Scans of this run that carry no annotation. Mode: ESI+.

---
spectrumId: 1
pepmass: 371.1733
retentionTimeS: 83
mz: [100.941, 117.043, 118.955, 119.056, 121.038, 125.966, 133.072, 149.069, 157.074, 169.077, 173.073, 194.081, 247.919, 270.954, 313.125, 313.165, 317.994, 353.164, 355.147, 355.179, 355.945, 369.189, 369.229, 371.173]
I: [8, 9, 8, 9, 10, 9, 8, 16, 9, 9, 7, 9, 18, 15, 8, 11, 8, 19, 8, 10, 7, 11, 18, 100]

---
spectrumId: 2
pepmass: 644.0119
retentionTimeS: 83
mz: [161.108, 317.199, 325.202, 326.206, 327.217, 328.184, 328.226, 329.125, 330.229, 339.183, 340.186, 341.197, 342.204, 343.188, 343.210, 344.215, 357.199, 411.965, 518.004, 540.008, 602.029, 603.018, 622.037, 644.012]
I: [2, 2, 100, 24, 52, 3, 8, 3, 2, 18, 6, 44, 10, 5, 6, 2, 7, 2, 2, 3, 7, 3, 6, 17]

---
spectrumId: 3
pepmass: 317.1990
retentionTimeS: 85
mz: [91.022, 93.037, 95.054, 105.039, 107.054, 119.057, 121.071, 131.057, 133.073, 135.089, 143.059, 145.075, 147.090, 149.071, 155.060, 157.076, 159.055, 159.093, 161.071, 169.077, 171.094, 173.073, 173.110, 177.068, 183.094, 185.110, 187.126, 197.112]
I: [36, 42, 37, 69, 67, 61, 29, 74, 65, 35, 65, 100, 30, 45, 38, 47, 47, 57, 62, 35, 49, 46, 31, 30, 54, 34, 32, 42]

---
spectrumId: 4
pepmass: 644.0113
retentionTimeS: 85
mz: [80.917, 199.042, 323.095, 325.167, 325.202, 326.204, 326.961, 327.217, 328.224, 329.132, 329.203, 339.182, 340.184, 341.161, 341.200, 342.201, 343.219, 357.194, 381.210, 415.066, 512.454, 582.023, 602.021, 622.035, 644.012]
I: [2, 3, 3, 4, 100, 24, 3, 57, 13, 3, 3, 25, 7, 9, 45, 13, 8, 4, 3, 3, 2, 3, 9, 5, 21]

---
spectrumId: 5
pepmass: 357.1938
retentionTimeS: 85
mz: [109.031, 123.050, 124.961, 131.056, 135.052, 149.104, 157.075, 159.057, 171.057, 171.095, 185.072, 187.127, 194.100, 195.096, 199.088, 295.187, 337.172, 339.182, 340.188, 355.177, 357.194]
I: [4, 6, 4, 4, 4, 4, 4, 5, 6, 6, 6, 4, 4, 5, 4, 4, 4, 27, 11, 25, 100]

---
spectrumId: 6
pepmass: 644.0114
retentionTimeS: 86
mz: [258.140, 323.182, 324.189, 325.201, 326.205, 327.218, 328.219, 329.125, 329.231, 339.182, 340.187, 341.201, 342.204, 343.220, 345.222, 357.186, 373.186, 461.810, 518.014, 582.014, 602.027, 622.028, 637.970, 644.010]
I: [2, 2, 3, 100, 25, 48, 10, 3, 4, 20, 7, 30, 9, 4, 3, 3, 3, 2, 4, 2, 12, 3, 2, 17]

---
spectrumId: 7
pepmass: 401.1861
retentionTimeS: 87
mz: [115.928, 133.943, 135.053, 151.954, 157.076, 169.082, 177.067, 181.076, 184.064, 185.110, 234.244, 271.110, 273.089, 290.919, 311.021, 317.070, 339.180, 340.187, 341.191, 343.183, 357.135, 357.194, 373.194, 383.175, 384.182, 385.175, 399.206, 401.185]
I: [13, 8, 3, 4, 4, 3, 5, 4, 4, 5, 3, 3, 4, 4, 3, 3, 9, 7, 7, 3, 4, 5, 4, 100, 17, 5, 58, 98]

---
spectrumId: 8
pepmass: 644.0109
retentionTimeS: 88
mz: [288.909, 325.160, 325.202, 326.204, 327.184, 327.219, 328.223, 339.185, 340.183, 341.159, 341.198, 342.197, 343.213, 355.175, 357.194, 371.153, 377.143, 602.023, 603.042, 622.031, 644.007]
I: [2, 3, 100, 27, 4, 45, 14, 17, 5, 8, 32, 3, 6, 3, 5, 2, 3, 10, 4, 3, 12]

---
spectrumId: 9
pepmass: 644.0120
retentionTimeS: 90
mz: [269.993, 323.178, 325.150, 325.202, 326.209, 327.151, 327.219, 328.222, 338.150, 339.183, 340.189, 341.167, 341.198, 341.408, 342.204, 343.176, 343.217, 355.144, 355.174, 357.195, 399.208, 412.790, 479.206, 540.004, 602.028, 603.037, 622.019, 644.007]
I: [4, 4, 4, 100, 34, 4, 34, 5, 5, 22, 12, 7, 40, 4, 7, 12, 7, 4, 6, 10, 10, 4, 4, 6, 16, 6, 8, 20]

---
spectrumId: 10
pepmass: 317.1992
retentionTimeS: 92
mz: [93.038, 105.039, 107.055, 119.057, 121.072, 129.042, 131.058, 133.073, 135.054, 143.059, 145.075, 147.090, 155.060, 157.076, 159.093, 161.072, 163.088, 169.078, 171.094, 181.079, 183.095, 185.110, 187.091, 195.097, 197.112, 209.113, 215.124, 269.175]
I: [43, 81, 56, 74, 47, 41, 65, 68, 41, 64, 100, 47, 50, 86, 94, 65, 40, 94, 78, 45, 70, 41, 37, 56, 90, 49, 39, 37]

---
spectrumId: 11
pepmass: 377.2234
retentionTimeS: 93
mz: [93.037, 105.039, 107.056, 109.034, 111.051, 119.056, 131.058, 133.074, 135.053, 143.059, 145.075, 147.092, 155.060, 157.077, 159.055, 159.093, 161.073, 169.077, 171.095, 173.109, 175.088, 182.087, 185.109, 187.127, 197.112, 198.115, 215.124, 299.184]
I: [20, 38, 18, 19, 21, 48, 34, 18, 19, 32, 56, 20, 31, 38, 19, 35, 20, 27, 18, 42, 17, 22, 18, 17, 100, 22, 80, 18]

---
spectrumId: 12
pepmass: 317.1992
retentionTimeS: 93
mz: [105.039, 107.055, 119.056, 131.058, 133.074, 143.059, 145.075, 147.091, 155.061, 157.076, 159.092, 161.071, 167.062, 169.077, 171.094, 173.074, 173.109, 181.079, 182.087, 183.094, 185.110, 187.089, 195.096, 197.112, 199.091, 199.127, 209.112, 215.124]
I: [71, 31, 100, 81, 77, 56, 80, 45, 51, 77, 74, 45, 31, 51, 67, 31, 47, 38, 35, 39, 29, 35, 45, 95, 29, 33, 46, 40]

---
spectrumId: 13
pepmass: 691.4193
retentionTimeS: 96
mz: [339.182, 355.178, 356.182, 357.194, 358.198, 359.201]
I: [3, 21, 6, 100, 22, 3]

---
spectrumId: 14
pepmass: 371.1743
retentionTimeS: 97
mz: [119.057, 143.059, 145.075, 172.061, 195.098, 201.035, 211.131, 219.077, 247.913, 259.122, 270.970, 271.919, 288.974, 289.929, 297.972, 310.924, 323.120, 327.180, 332.934, 353.162, 355.181, 369.236, 371.172]
I: [6, 6, 5, 6, 4, 4, 4, 4, 9, 5, 5, 6, 5, 4, 4, 4, 4, 9, 6, 6, 4, 6, 100]

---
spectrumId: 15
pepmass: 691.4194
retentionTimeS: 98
mz: [337.168, 339.181, 340.185, 355.178, 356.181, 357.194, 358.197, 359.203, 361.230, 371.172, 387.205]
I: [1, 5, 1, 38, 11, 100, 23, 3, 1, 2, 2]

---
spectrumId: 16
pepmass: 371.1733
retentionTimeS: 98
mz: [145.076, 149.111, 157.079, 159.055, 185.074, 187.094, 205.079, 207.100, 210.072, 229.907, 230.108, 239.127, 247.917, 290.916, 297.980, 311.932, 313.172, 327.154, 327.944, 328.159, 353.160, 353.944, 355.178, 355.939, 369.196, 371.173]
I: [4, 4, 8, 5, 5, 4, 6, 4, 5, 7, 4, 4, 9, 5, 4, 5, 4, 7, 4, 6, 7, 5, 8, 7, 8, 100]

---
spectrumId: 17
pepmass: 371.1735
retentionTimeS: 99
mz: [100.940, 131.058, 133.071, 147.056, 168.073, 173.073, 185.081, 247.918, 296.921, 297.976, 313.170, 329.167, 329.200, 330.942, 337.168, 353.163, 355.176, 355.943, 371.174]
I: [13, 13, 7, 9, 7, 8, 7, 14, 6, 10, 7, 6, 8, 6, 19, 9, 12, 9, 100]

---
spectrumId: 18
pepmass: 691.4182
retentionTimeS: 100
mz: [337.165, 339.182, 340.185, 341.196, 355.178, 356.181, 357.194, 358.198, 359.203, 361.224, 371.171, 373.190, 387.174, 387.209]
I: [2, 18, 5, 2, 22, 5, 100, 22, 4, 1, 2, 1, 1, 1]

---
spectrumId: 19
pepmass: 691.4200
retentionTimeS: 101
mz: [337.164, 339.183, 340.185, 341.162, 341.198, 342.202, 355.178, 356.181, 357.194, 358.198, 359.206, 361.222, 371.169, 372.177, 387.171]
I: [1, 24, 6, 2, 4, 1, 14, 3, 100, 24, 5, 2, 1, 1, 3]

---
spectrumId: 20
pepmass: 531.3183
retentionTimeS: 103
mz: [156.056, 157.061, 185.085, 186.088, 215.099, 216.103, 531.321]
I: [26, 4, 14, 2, 100, 14, 2]

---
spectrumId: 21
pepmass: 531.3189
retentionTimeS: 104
mz: [156.056, 157.059, 185.085, 186.090, 215.099, 216.102, 217.105, 387.179, 531.319]
I: [32, 4, 10, 1, 100, 15, 1, 1, 3]

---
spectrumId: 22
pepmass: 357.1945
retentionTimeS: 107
mz: [107.055, 131.058, 143.054, 145.073, 147.090, 155.060, 157.078, 169.077, 171.059, 181.078, 182.089, 193.081, 195.095, 196.100, 197.108, 199.087, 209.114, 211.130, 227.127, 243.118, 253.059, 261.148, 297.174, 339.183, 340.188, 355.176, 355.215, 357.193]
I: [9, 10, 13, 14, 11, 11, 21, 8, 8, 9, 8, 11, 17, 11, 13, 15, 13, 12, 9, 9, 7, 10, 8, 91, 14, 31, 14, 100]

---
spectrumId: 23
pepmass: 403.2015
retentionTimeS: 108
mz: [105.039, 107.055, 115.930, 131.058, 149.072, 159.095, 173.075, 216.906, 221.119, 225.003, 309.175, 311.173, 333.939, 337.174, 341.161, 345.159, 355.190, 357.149, 359.170, 369.200, 371.179, 385.188, 386.192, 387.202, 400.207, 401.191, 401.217, 403.200]
I: [8, 7, 11, 6, 9, 6, 7, 6, 6, 6, 7, 5, 6, 10, 11, 26, 10, 11, 7, 8, 12, 28, 11, 16, 8, 22, 21, 100]

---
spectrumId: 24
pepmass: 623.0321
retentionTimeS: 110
mz: [269.920, 289.930, 291.926, 331.943, 351.950, 353.947, 373.956, 393.962, 413.969, 415.966, 455.983, 457.978, 475.990, 477.986, 478.985, 540.004, 541.007, 558.015, 623.032]
I: [4, 5, 3, 9, 7, 5, 4, 18, 12, 12, 15, 6, 19, 30, 4, 79, 9, 24, 100]

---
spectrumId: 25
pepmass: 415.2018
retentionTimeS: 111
mz: [107.057, 135.055, 157.076, 161.073, 172.097, 191.083, 199.090, 206.908, 327.149, 328.153, 335.155, 337.164, 338.168, 351.220, 353.166, 355.178, 356.181, 369.227, 370.239, 373.185, 377.200, 386.197, 395.212, 396.214, 397.192, 398.196, 413.219, 415.204]
I: [5, 3, 5, 4, 3, 3, 4, 5, 7, 3, 8, 18, 5, 5, 6, 80, 11, 3, 7, 7, 7, 3, 100, 28, 16, 6, 39, 97]

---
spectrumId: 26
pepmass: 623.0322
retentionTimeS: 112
mz: [269.924, 287.933, 289.931, 290.913, 329.946, 331.943, 333.940, 351.950, 353.946, 373.955, 393.963, 395.960, 413.969, 415.965, 455.982, 457.978, 475.989, 477.984, 478.983, 540.003, 541.008, 558.016, 623.031]
I: [4, 5, 5, 4, 4, 10, 4, 9, 4, 4, 21, 4, 15, 12, 17, 6, 21, 33, 4, 88, 11, 26, 100]

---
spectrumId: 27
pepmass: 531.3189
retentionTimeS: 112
mz: [156.056, 157.060, 185.085, 186.089, 215.099, 216.102, 217.106, 531.320]
I: [28, 3, 11, 2, 100, 17, 1, 4]

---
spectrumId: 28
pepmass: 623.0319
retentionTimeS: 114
mz: [269.922, 289.929, 290.913, 331.943, 351.950, 353.946, 393.963, 413.971, 415.965, 455.982, 457.977, 475.989, 477.985, 540.003, 541.007, 558.015, 559.019, 623.031]
I: [4, 6, 4, 12, 8, 4, 21, 13, 11, 17, 5, 18, 33, 88, 10, 27, 4, 100]

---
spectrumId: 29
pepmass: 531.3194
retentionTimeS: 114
mz: [156.056, 157.060, 185.086, 186.088, 215.099, 216.103, 531.318]
I: [26, 3, 11, 2, 100, 14, 4]

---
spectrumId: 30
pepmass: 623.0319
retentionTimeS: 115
mz: [269.921, 289.929, 291.926, 329.947, 331.943, 351.949, 353.946, 373.954, 393.961, 413.970, 415.965, 455.982, 457.978, 475.989, 477.984, 478.986, 540.003, 541.008, 558.015, 623.032]
I: [4, 5, 4, 4, 10, 6, 4, 4, 18, 11, 10, 16, 5, 17, 30, 4, 84, 10, 26, 100]

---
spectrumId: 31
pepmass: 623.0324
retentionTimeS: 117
mz: [269.924, 289.930, 290.916, 331.943, 351.950, 353.946, 373.954, 393.961, 395.959, 413.971, 415.966, 455.983, 457.979, 475.990, 477.986, 540.004, 541.006, 558.015, 623.032]
I: [4, 6, 4, 9, 8, 5, 5, 18, 4, 13, 12, 16, 6, 18, 31, 79, 10, 25, 100]

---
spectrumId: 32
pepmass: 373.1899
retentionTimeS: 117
mz: [91.023, 93.039, 95.055, 105.038, 120.950, 145.078, 147.052, 157.076, 169.076, 183.098, 195.096, 213.111, 236.139, 247.917, 251.166, 254.911, 307.114, 311.185, 313.132, 327.184, 329.947, 337.168, 355.177, 355.945, 356.180, 357.185, 371.171, 373.189]
I: [3, 3, 2, 3, 2, 2, 4, 3, 3, 3, 4, 3, 3, 5, 3, 4, 2, 3, 2, 3, 3, 2, 44, 4, 8, 4, 8, 100]

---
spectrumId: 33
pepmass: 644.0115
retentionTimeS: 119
mz: [180.080, 230.110, 311.110, 315.150, 323.188, 325.202, 326.205, 327.182, 327.218, 328.221, 329.164, 330.702, 338.165, 339.185, 340.182, 341.157, 341.198, 342.205, 343.173, 343.217, 344.217, 357.190, 358.199, 548.172, 602.020, 622.034, 644.008]
I: [3, 2, 3, 2, 3, 100, 26, 4, 42, 8, 2, 2, 2, 21, 7, 4, 35, 6, 3, 4, 3, 3, 3, 2, 9, 8, 13]

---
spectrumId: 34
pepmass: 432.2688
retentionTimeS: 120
mz: [131.059, 135.053, 145.075, 147.090, 159.091, 161.073, 173.074, 175.090, 184.097, 185.110, 187.089, 201.108, 221.110, 237.147, 281.175, 291.159, 309.174, 327.182, 328.246, 331.140, 332.147, 355.178, 371.174, 372.243, 373.247, 395.184, 397.190, 432.272]
I: [5, 8, 10, 4, 4, 4, 8, 5, 4, 5, 5, 6, 4, 4, 10, 4, 5, 4, 4, 41, 10, 10, 5, 100, 26, 3, 4, 13]

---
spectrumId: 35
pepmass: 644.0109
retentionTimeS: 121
mz: [324.142, 325.203, 326.207, 327.218, 328.218, 329.136, 329.237, 338.184, 339.184, 340.192, 341.199, 342.200, 343.172, 343.214, 344.214, 345.226, 358.969, 389.192, 582.017, 602.023, 603.031, 644.012]
I: [2, 100, 24, 40, 9, 2, 4, 2, 23, 6, 27, 9, 7, 11, 3, 4, 2, 2, 2, 10, 3, 14]

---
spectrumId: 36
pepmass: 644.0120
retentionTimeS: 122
mz: [320.078, 324.187, 325.201, 326.206, 327.219, 328.223, 337.176, 338.175, 339.185, 340.193, 341.197, 342.200, 343.179, 343.210, 344.218, 353.199, 357.192, 507.126, 595.443, 601.974, 602.022, 622.032, 644.017]
I: [3, 2, 100, 20, 50, 10, 2, 3, 20, 5, 53, 6, 5, 11, 6, 2, 4, 2, 2, 2, 13, 3, 14]

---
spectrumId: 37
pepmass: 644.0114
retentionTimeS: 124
mz: [169.074, 325.203, 326.205, 327.181, 327.217, 328.224, 329.164, 329.224, 331.178, 339.185, 341.196, 342.202, 343.212, 357.197, 417.190, 557.513, 602.020, 603.015, 622.037, 644.017]
I: [3, 100, 23, 4, 74, 15, 3, 4, 6, 29, 25, 9, 15, 8, 3, 3, 22, 3, 4, 12]

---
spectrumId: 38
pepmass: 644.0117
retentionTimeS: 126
mz: [169.991, 229.144, 263.146, 265.125, 325.201, 326.204, 327.219, 328.219, 339.182, 340.185, 341.198, 342.202, 343.135, 343.214, 374.984, 399.208, 400.205, 540.002, 585.267, 602.018, 622.026, 644.006]
I: [5, 5, 6, 10, 100, 21, 61, 5, 18, 10, 50, 13, 5, 11, 8, 33, 8, 6, 5, 18, 11, 17]

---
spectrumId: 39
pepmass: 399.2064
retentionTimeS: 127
mz: [115.930, 339.183, 340.185, 341.195, 399.206]
I: [1, 18, 3, 2, 100]

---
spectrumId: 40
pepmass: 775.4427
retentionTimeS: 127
mz: [339.184, 399.207, 400.210, 401.220, 402.224]
I: [2, 100, 27, 12, 2]

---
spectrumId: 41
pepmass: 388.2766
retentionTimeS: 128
mz: [84.994, 105.037, 109.070, 119.055, 121.036, 144.077, 145.075, 147.055, 159.093, 171.090, 172.065, 175.091, 183.096, 186.076, 207.152, 209.116, 221.073, 227.042, 239.126, 337.167, 338.168, 341.166, 355.179, 356.182, 359.178, 371.176, 386.188, 386.284]
I: [70, 31, 74, 73, 31, 45, 80, 36, 59, 30, 31, 47, 55, 28, 59, 34, 34, 30, 40, 59, 31, 38, 47, 49, 32, 28, 45, 100]

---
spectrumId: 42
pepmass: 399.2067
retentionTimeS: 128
mz: [115.930, 171.094, 339.183, 340.186, 341.164, 341.197, 399.207]
I: [1, 1, 19, 4, 1, 3, 100]

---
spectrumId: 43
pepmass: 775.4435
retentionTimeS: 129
mz: [339.183, 399.207, 400.210, 401.221, 402.224]
I: [1, 100, 27, 22, 4]

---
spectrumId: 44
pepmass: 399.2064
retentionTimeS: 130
mz: [113.934, 115.929, 131.058, 133.074, 133.941, 145.076, 146.076, 156.992, 171.091, 212.097, 265.059, 339.182, 340.184, 341.162, 341.196, 342.199, 355.950, 367.140, 399.206]
I: [1, 2, 1, 1, 1, 1, 1, 1, 1, 1, 1, 19, 4, 3, 6, 1, 1, 2, 100]

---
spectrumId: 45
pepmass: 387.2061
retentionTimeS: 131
mz: [91.021, 107.056, 119.056, 131.060, 135.089, 142.057, 157.077, 167.063, 181.076, 183.094, 185.112, 196.104, 213.063, 243.025, 285.104, 325.202, 327.146, 327.216, 331.176, 339.182, 357.193, 359.177, 369.197, 370.196, 370.240, 385.187, 385.226, 387.205]
I: [2, 2, 3, 2, 2, 2, 2, 2, 4, 2, 2, 3, 2, 2, 2, 2, 3, 2, 2, 8, 2, 2, 4, 2, 2, 5, 2, 100]

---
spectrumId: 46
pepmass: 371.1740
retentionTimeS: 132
mz: [119.057, 120.998, 131.060, 145.076, 146.043, 183.058, 195.099, 198.081, 199.052, 199.086, 213.067, 230.075, 241.105, 243.119, 247.913, 257.104, 271.120, 276.970, 295.118, 296.125, 297.128, 298.129, 313.125, 339.148, 353.163, 355.176, 355.941, 371.174]
I: [2, 3, 1, 2, 4, 1, 1, 41, 2, 2, 2, 6, 2, 2, 2, 2, 2, 1, 5, 100, 14, 2, 2, 3, 2, 1, 2, 5]

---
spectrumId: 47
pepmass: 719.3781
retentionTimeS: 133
mz: [198.082, 295.117, 296.125, 297.128, 313.125, 339.145, 341.164, 341.197, 353.159, 355.178, 357.198, 371.175, 372.178, 373.188, 375.173, 385.194, 385.224, 387.204, 388.208, 389.219, 399.208, 400.210, 401.192, 401.222, 402.225, 413.187, 414.190, 415.207]
I: [5, 5, 100, 24, 3, 2, 2, 4, 3, 2, 3, 32, 6, 8, 2, 3, 2, 17, 3, 2, 13, 10, 2, 5, 2, 4, 2, 2]

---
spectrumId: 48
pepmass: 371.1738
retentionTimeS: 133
mz: [105.039, 119.055, 146.044, 155.061, 157.078, 169.079, 184.099, 185.075, 185.112, 198.081, 199.086, 200.098, 203.087, 205.062, 230.072, 281.100, 295.113, 295.153, 296.125, 297.128, 297.976, 313.131, 339.152, 355.183, 355.945, 369.162, 369.194, 371.174]
I: [3, 3, 3, 3, 2, 4, 2, 2, 2, 41, 6, 2, 2, 2, 6, 3, 2, 2, 100, 18, 2, 3, 2, 2, 4, 2, 3, 9]

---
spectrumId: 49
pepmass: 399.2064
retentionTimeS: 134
mz: [113.934, 114.975, 115.930, 133.941, 181.080, 183.094, 222.037, 223.147, 254.910, 281.139, 289.931, 329.126, 339.139, 339.181, 340.190, 341.160, 341.197, 342.168, 355.173, 357.169, 367.141, 368.146, 369.155, 373.955, 383.176, 393.960, 399.207]
I: [3, 3, 11, 3, 2, 4, 2, 2, 2, 4, 3, 2, 3, 16, 3, 8, 11, 4, 3, 2, 27, 6, 3, 3, 4, 4, 100]

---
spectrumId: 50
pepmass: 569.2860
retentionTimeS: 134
mz: [178.064, 198.079, 208.075, 221.056, 235.116, 236.075, 237.078, 296.128, 297.133, 387.173, 397.156, 485.163, 524.564, 525.293, 551.277, 552.273, 567.299, 569.285]
I: [3, 2, 2, 2, 2, 15, 5, 6, 3, 2, 2, 2, 2, 7, 2, 4, 2, 100]

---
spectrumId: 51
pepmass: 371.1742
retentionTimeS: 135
mz: [58.924, 131.059, 143.057, 145.075, 146.044, 147.086, 155.060, 157.073, 161.072, 173.072, 175.088, 181.080, 183.102, 198.079, 213.106, 230.074, 239.161, 243.922, 247.912, 288.969, 296.125, 297.127, 331.939, 355.174, 355.944, 369.192, 369.237, 371.174]
I: [10, 7, 8, 13, 7, 7, 9, 11, 7, 8, 8, 10, 9, 33, 8, 12, 15, 8, 19, 8, 100, 7, 8, 15, 13, 11, 9, 33]

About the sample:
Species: Sarcophyton glaucum
Acquired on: maXis
Run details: material: soft coral tissue, dried; method: C18 reverse phase, ESI positive, maXis; extract: dichloromethane-methanol (1:1); genotype: clade F; latitude and longitude as deposited: 7.27 N, 134.53 E
Project: Sarcophyton coral samples from Palau
Keywords: coral
